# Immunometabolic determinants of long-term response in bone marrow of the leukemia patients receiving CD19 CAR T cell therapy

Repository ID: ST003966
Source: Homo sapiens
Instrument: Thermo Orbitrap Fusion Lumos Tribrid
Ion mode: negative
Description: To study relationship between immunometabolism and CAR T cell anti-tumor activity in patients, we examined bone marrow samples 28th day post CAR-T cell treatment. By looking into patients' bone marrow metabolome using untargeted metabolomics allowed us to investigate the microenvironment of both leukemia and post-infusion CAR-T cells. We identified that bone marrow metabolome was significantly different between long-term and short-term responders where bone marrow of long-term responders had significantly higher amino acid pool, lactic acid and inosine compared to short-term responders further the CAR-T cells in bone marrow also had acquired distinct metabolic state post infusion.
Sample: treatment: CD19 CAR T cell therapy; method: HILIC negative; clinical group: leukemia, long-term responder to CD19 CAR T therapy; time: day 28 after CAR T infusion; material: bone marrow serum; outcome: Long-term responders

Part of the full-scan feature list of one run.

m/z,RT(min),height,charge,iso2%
102.0276,7.50,1.3e6,-,-
117.0194,7.50,1.0e6,-,-
391.0452,7.50,7.8e5,1,-
143.0261,7.50,7.6e5,1,-
473.0483,7.50,4.1e5,-,-
260.0234,7.50,2.2e5,-,-
555.0514,7.50,2.0e5,-,-
390.0387,7.50,1.8e5,-,-
202.0414,7.50,1.0e5,-,-
472.0418,7.50,1.0e5,-,-
221.0044,7.50,8.8e4,-,-
637.0553,7.50,8.5e4,-,-
282.0053,7.51,9.8e4,-,-
101.0244,7.52,1.0e6,-,-
119.0350,7.52,7.3e5,-,-
196.0614,7.52,1.6e5,-,-
180.0336,7.52,1.3e5,-,-
583.3133,7.53,2.0e5,1,-
201.0380,7.53,1.4e5,-,-
141.0044,7.53,1.4e5,-,-
103.0400,7.54,5.1e5,-,-
305.0389,7.54,1.5e5,-,-
551.0329,7.55,1.4e6,1,-
127.0012,7.55,5.4e5,-,-
633.0365,7.55,5.1e5,1,-
276.9917,7.55,1.8e5,-,-
715.0397,7.55,1.7e5,1,-
358.9949,7.55,1.5e5,-,-
373.0105,7.55,1.4e5,-,-
440.9982,7.55,1.0e5,-,-
362.9819,7.55,8.8e4,-,-
225.0244,7.55,8.8e4,-,-
194.9886,7.56,1.1e6,1,-
201.0200,7.56,1.2e5,-,-
119.0170,7.57,1.4e6,1,-
102.0560,7.57,9.2e5,1,-
184.0591,7.57,6.8e5,1,-
177.0405,7.57,2.4e5,-,-
223.0267,7.57,2.0e5,-,-
129.0193,7.57,1.9e5,-,-
430.0684,7.57,1.7e5,-,-
348.0655,7.57,1.7e5,-,-
221.1547,7.57,1.6e5,-,-
222.0302,7.57,1.5e5,-,-
282.1195,7.57,1.2e5,-,-
512.0716,7.57,1.2e5,-,-
352.2131,7.57,1.1e5,-,-
266.0621,7.57,1.0e5,-,-
117.0013,7.57,8.4e4,-,-
94.9806,7.58,2.1e5,-,-
105.0193,7.58,1.3e5,-,-
102.0275,7.59,2.3e5,-,-
203.0475,7.60,1.2e6,-,-
309.0420,7.60,1.2e6,-,-
265.0780,7.60,1.0e6,-,-
389.0355,7.60,8.9e5,1,-
287.0600,7.60,7.2e5,-,-
215.0327,7.60,6.7e5,-,-
391.0451,7.60,4.5e5,-,-
143.0261,7.60,3.9e5,-,-
473.0483,7.60,2.4e5,-,-
217.0298,7.60,2.2e5,-,-
555.0514,7.60,1.4e5,-,-
336.6574,7.60,1.3e5,2,-
242.0518,7.60,9.5e4,-,-
472.0421,7.60,8.3e4,-,-
73.0294,7.61,7.7e5,-,-
221.0044,7.61,3.7e5,-,-
303.0075,7.61,2.3e5,-,-
187.0724,7.61,1.8e5,-,-
385.0108,7.61,1.4e5,-,-
199.0225,7.61,9.9e4,-,-
119.0349,7.62,4.1e5,-,-
467.0138,7.62,7.9e4,-,-
551.0329,7.63,7.5e5,-,-
101.0244,7.63,5.1e5,-,-
127.0013,7.63,4.5e5,-,-
116.0717,7.63,2.9e5,-,-
633.0366,7.63,2.9e5,-,-
323.0445,7.63,2.2e5,1,11
129.0193,7.63,1.7e5,-,-
235.1214,7.63,1.3e5,1,-
303.0339,7.63,1.0e5,-,-
219.0150,7.63,7.0e4,-,-
280.9974,7.64,1.4e5,-,-
201.0200,7.64,1.0e5,-,-
715.0399,7.64,8.7e4,-,-
141.0132,7.65,3.4e5,-,-
156.9909,7.65,9.0e4,-,-
143.9912,7.66,2.3e5,-,-
283.0798,7.66,1.8e5,-,-
101.0020,7.66,8.6e4,-,-
444.9853,7.66,7.0e4,-,-
199.9693,7.67,2.1e5,-,-
261.0286,7.67,1.3e5,-,-
221.9512,7.67,1.1e5,-,-
303.9545,7.67,1.1e5,-,-
145.0503,7.68,1.3e5,-,-
139.1108,7.69,9.2e4,-,-
167.0325,7.69,7.7e4,-,-
185.0568,7.70,6.3e5,1,-
207.0386,7.70,2.0e5,-,-
267.0599,7.70,1.4e5,-,-
289.0419,7.70,1.1e5,-,-
371.0449,7.70,1.0e5,-,-
154.9962,7.71,7.5e4,-,-
287.0522,7.72,8.8e4,-,-
115.0513,7.73,1.8e5,-,-
197.0544,7.73,1.3e5,-,-
143.9913,7.76,2.0e5,-,-
124.1221,7.79,1.3e6,-,-
404.2132,7.81,2.5e5,2,-
335.6496,7.81,2.0e5,2,-
362.9820,7.81,1.0e5,-,-
248.9604,7.82,1.4e5,-,-
344.6549,7.82,9.9e4,2,-
345.0157,7.82,7.7e4,-,-
158.9391,7.84,1.7e5,-,-
112.9886,7.84,1.5e5,-,-
213.0171,7.84,1.3e5,-,-
522.9526,7.84,7.8e4,1,20
124.1220,7.85,1.3e6,-,-
116.9724,7.85,2.0e5,-,-
336.6573,7.86,1.4e6,2,-
149.0455,7.87,2.4e5,1,-
197.9632,7.87,1.4e5,-,-
231.0486,7.87,8.0e4,-,-
254.9610,7.88,2.2e5,-,-
146.9659,7.89,3.4e5,-,-
292.8915,7.90,1.4e5,-,-
440.9494,7.90,1.4e5,-,-
358.9462,7.91,1.9e5,1,-
314.9280,7.91,1.3e5,1,22
276.9429,7.91,1.2e5,-,-
310.9021,7.91,7.0e4,-,-
196.0728,7.92,2.5e5,1,-
141.0133,7.92,1.3e5,-,-
212.0540,7.95,4.5e5,1,-
131.0350,7.95,2.8e5,-,-
132.0666,7.95,1.9e5,-,-
221.0307,7.96,3.9e5,-,-
187.1088,7.96,3.0e5,1,-
173.0091,7.96,1.2e5,-,-
105.0193,7.96,9.1e4,-,-
466.1287,7.96,7.8e4,-,-
220.1190,7.97,1.1e6,1,-
146.0822,7.97,8.1e5,1,-
208.0646,7.97,2.8e5,-,-
262.0055,7.97,2.1e5,-,-
268.1038,7.97,2.0e5,-,-
241.0807,7.97,1.7e5,-,-
302.1222,7.97,1.4e5,-,-
245.9837,7.97,1.3e5,-,-
128.0353,7.97,1.2e5,-,-
178.9838,7.97,9.9e4,-,-
266.0882,7.97,7.5e4,-,-
196.9943,7.98,1.1e6,1,10
121.0444,7.98,6.9e5,1,-
317.0209,7.98,6.9e5,1,-
179.0381,7.98,5.9e5,-,-
94.9806,7.98,5.1e5,-,-
155.0017,7.98,4.9e5,-,-
256.9997,7.98,3.8e5,1,-
135.0299,7.98,3.3e5,-,-
167.0132,7.98,2.1e5,-,-
236.1054,7.98,1.4e5,1,-
285.9998,7.98,1.2e5,-,-
76.9700,7.98,1.1e5,-,-
156.9975,7.98,1.1e5,-,-
197.9939,7.98,9.5e4,-,-
120.0165,7.98,8.2e4,-,-
184.0283,7.98,7.5e4,-,-
155.9469,7.98,7.1e4,-,-
154.9474,7.99,7.0e5,-,-
334.0498,7.99,5.4e5,1,-
252.0465,7.99,3.8e5,1,-
416.0531,7.99,3.8e5,1,-
199.0700,7.99,3.8e5,1,-
96.9762,7.99,2.8e5,-,-
173.9574,7.99,2.8e5,1,8
232.9790,7.99,2.7e5,-,-
166.9838,7.99,1.3e5,-,-
363.0764,7.99,1.2e5,-,-
445.0797,7.99,9.9e4,-,-
147.0662,7.99,9.5e4,-,-
77.0546,7.99,8.5e4,-,-
144.0302,7.99,7.5e4,-,-
167.0210,8.00,3.3e5,-,-
174.9542,8.00,2.9e5,-,-
498.0564,8.00,1.1e5,-,-
241.0919,8.01,2.1e5,1,-
405.0983,8.01,7.7e4,-,-
384.1976,8.01,7.4e4,2,-
175.0248,8.02,1.1e5,-,-
212.0652,8.03,9.8e5,1,-
283.1136,8.03,4.0e5,-,-
130.0621,8.03,3.6e5,-,-
186.0884,8.03,3.1e5,1,-
294.0684,8.03,2.5e5,-,-
376.0717,8.03,2.1e5,-,-
188.0208,8.03,1.1e5,-,-
458.0750,8.03,1.0e5,-,-
365.1169,8.03,7.9e4,-,-
455.1564,8.04,1.4e5,1,-
268.0915,8.04,9.1e4,-,-
469.0296,8.08,1.4e5,1,-
248.9604,8.08,9.6e4,-,-
358.9463,8.09,2.1e5,1,18
197.9632,8.10,7.0e4,-,-
254.9611,8.11,2.8e5,-,-
276.9429,8.11,1.7e5,-,-
440.9495,8.11,1.2e5,1,24
418.9132,8.11,7.2e4,-,-
315.0904,8.12,7.5e5,2,-
383.6872,8.12,1.3e5,2,-
336.9099,8.12,1.1e5,-,-
336.9643,8.12,9.1e4,-,-
358.8919,8.12,8.2e4,-,-
631.1893,8.13,3.2e5,1,7
351.1112,8.14,3.2e5,2,-
653.1713,8.14,1.2e5,1,-
344.6548,8.15,6.3e5,2,-
255.0963,8.15,1.3e5,-,-
173.0931,8.16,7.3e5,1,-
314.1335,8.16,1.4e5,-,-
364.0604,8.17,2.5e5,1,-
176.0096,8.17,2.5e5,-,-
446.0637,8.17,1.1e5,-,-
343.6471,8.17,1.0e5,-,-
178.0067,8.17,8.8e4,-,-
74.0247,8.18,1.2e6,1,-
292.0162,8.18,1.1e6,1,10
311.6660,8.18,1.1e6,2,-
203.0285,8.18,5.1e5,1,-
282.0571,8.18,3.6e5,1,-
341.0943,8.18,2.8e5,1,-
624.3402,8.18,2.8e5,1,-
298.1144,8.18,2.6e5,1,-
287.0103,8.18,1.8e5,-,-
334.0633,8.18,1.7e5,1,-
257.0868,8.18,1.6e5,-,-
369.9938,8.18,1.6e5,1,13
423.0978,8.18,1.5e5,-,-
400.1315,8.18,1.5e5,-,-
351.9830,8.18,1.1e5,1,-
256.0859,8.18,8.4e4,-,-
646.3225,8.18,8.1e4,1,-
482.1350,8.18,7.9e4,-,-
127.0513,8.21,9.3e5,1,-
209.0543,8.21,4.3e5,1,-
268.0915,8.21,3.8e5,1,-
291.0575,8.21,1.2e5,-,-
350.0948,8.21,1.1e5,-,-
214.0333,8.21,7.5e4,-,-
373.0606,8.21,7.5e4,-,-
432.0981,8.21,7.1e4,-,-
165.0193,8.23,3.9e5,1,-
121.0295,8.23,2.5e5,-,-
230.0646,8.23,1.1e5,-,-
364.1064,8.25,1.3e5,2,-
336.9099,8.25,9.7e4,-,-
132.0666,8.25,9.7e4,-,-
358.9463,8.28,1.6e5,1,18
236.9528,8.28,1.3e5,-,-
310.6582,8.28,8.3e4,-,-
440.9494,8.28,7.6e4,-,-
245.0432,8.29,1.2e5,-,-
387.0264,8.30,2.3e5,-,-
196.9943,8.31,8.4e5,-,-
191.0561,8.31,3.8e5,1,-
182.0320,8.31,2.8e5,-,-
163.0248,8.31,1.8e5,-,-
215.0648,8.31,1.3e5,-,-
328.9979,8.31,7.3e4,-,-
156.0278,8.31,1.0e6,1,-
154.9474,8.31,7.9e5,-,-
362.1021,8.31,6.9e5,2,-
116.9285,8.31,5.2e5,-,-
250.9816,8.31,3.7e5,-,-
210.9314,8.31,3.6e5,-,-
173.9575,8.31,3.4e5,1,7
320.0341,8.31,3.3e5,1,-
232.9790,8.31,3.1e5,-,-
402.0373,8.31,2.4e5,1,-
72.9931,8.31,2.3e5,-,-
279.2329,8.31,2.3e5,-,-
288.9090,8.31,1.7e5,-,-
238.0310,8.31,1.5e5,-,-
154.9656,8.31,1.5e5,-,-
303.0053,8.31,1.5e5,-,-
217.0297,8.31,1.5e5,-,-
403.1038,8.31,1.5e5,2,-
247.9899,8.31,1.4e5,-,-
344.6548,8.31,1.2e5,-,-
171.0387,8.31,1.0e5,-,-
328.9590,8.31,1.0e5,-,-
445.1079,8.31,9.8e4,-,-
484.0407,8.31,8.9e4,-,-
268.9014,8.31,8.6e4,-,-
293.1144,8.31,8.1e4,-,-
242.9839,8.31,7.5e4,-,-
145.0142,8.32,7.1e5,1,-
248.9993,8.32,4.1e5,1,-
331.0026,8.32,2.0e5,-,-
256.9907,8.32,1.9e5,-,-
252.9786,8.32,1.5e5,-,-
286.9509,8.32,1.0e5,-,-
278.0005,8.32,8.9e4,-,-
319.6634,8.33,3.9e5,2,-
166.9962,8.33,2.5e5,-,-
640.3351,8.33,1.3e5,1,-
413.0059,8.33,7.9e4,-,-
233.9243,8.35,2.1e5,-,-
290.0882,8.37,2.7e5,1,-
129.0557,8.37,2.4e5,-,-
310.6584,8.37,1.8e5,-,-
210.9691,8.37,8.5e4,-,-
281.1119,8.37,7.5e4,-,-
173.0042,8.37,7.2e4,-,-
646.3221,8.38,1.5e6,1,8
208.9346,8.38,8.6e5,-,-
119.0349,8.38,3.3e5,-,-
311.1688,8.38,2.3e5,-,-
194.9059,8.38,2.1e5,-,-
259.1299,8.38,1.9e5,-,-
325.1844,8.38,1.7e5,1,-
171.0663,8.38,1.6e5,-,-
352.6676,8.38,1.5e5,2,-
728.3257,8.38,1.4e5,1,-
341.9662,8.38,1.3e5,-,-
235.9536,8.38,1.0e5,-,-
209.9341,8.38,1.0e5,-,-
359.6600,8.38,9.2e4,2,-
297.1530,8.38,8.9e4,1,-
230.1147,8.38,8.2e4,-,-
380.6834,8.38,7.9e4,-,-
286.9120,8.39,3.8e5,-,-
339.2000,8.39,1.0e5,1,-
217.0030,8.40,3.8e5,1,-
243.0622,8.40,2.8e5,-,-
310.9022,8.40,1.9e5,-,-
334.9385,8.40,8.7e4,1,-
370.8688,8.40,8.6e4,1,19
471.1512,8.40,8.3e4,1,-
374.8948,8.41,7.2e4,-,-
376.6358,8.42,5.4e5,2,-
189.0881,8.42,2.3e5,-,-
301.0806,8.43,3.7e5,1,-
256.9610,8.43,3.6e5,-,-
254.9611,8.43,3.3e5,-,-
279.0986,8.43,3.1e5,1,-
261.0880,8.43,2.3e5,1,-
387.6268,8.43,1.9e5,2,-
276.9429,8.43,1.8e5,-,-
383.0838,8.43,1.5e5,-,-
292.9459,8.43,1.5e5,-,-
336.9100,8.43,1.2e5,-,-
236.9527,8.43,1.1e5,-,-
336.9643,8.43,9.7e4,-,-
177.0404,8.44,5.6e5,1,-
292.8916,8.44,3.8e5,-,-
314.9281,8.44,2.3e5,-,-
234.9213,8.44,1.7e5,-,-
259.0435,8.44,1.4e5,-,-
224.0234,8.44,9.6e4,-,-
232.0262,8.44,9.0e4,-,-
293.8911,8.44,7.8e4,-,-
262.9896,8.44,7.4e4,-,-
195.0887,8.45,4.8e5,1,-
246.0417,8.45,8.3e4,-,-
98.9719,8.45,8.2e4,-,-
128.0352,8.45,4.0e5,-,-
309.0683,8.45,3.4e5,-,-
164.0386,8.45,2.0e5,-,-
150.0230,8.45,1.7e5,-,-
318.0741,8.45,8.8e4,-,-
319.0271,8.46,9.3e5,-,-
363.1400,8.46,1.8e5,-,-
325.1254,8.46,8.3e4,-,-
316.1167,8.47,8.0e5,1,-
308.0746,8.47,3.6e5,2,-
195.0449,8.48,1.2e6,1,-
242.0799,8.48,1.2e6,1,-
291.1311,8.48,9.2e5,1,-
121.0444,8.48,8.2e5,1,-
191.0198,8.48,7.3e5,1,-
195.0510,8.48,7.2e5,1,-
146.0589,8.48,7.0e5,-,-
109.0407,8.48,4.3e5,-,-
296.9946,8.48,3.6e5,1,-
374.0424,8.48,2.6e5,1,-
171.0662,8.48,1.8e5,-,-
82.0298,8.48,1.2e5,-,-
570.2166,8.48,1.1e5,1,-
111.0088,8.48,1.1e5,-,-
178.2962,8.48,9.5e4,-,-
475.1474,8.48,8.9e4,1,-
86.0247,8.48,7.3e4,-,-
77.0546,8.48,7.2e4,-,-
117.0193,8.49,6.1e5,1,-
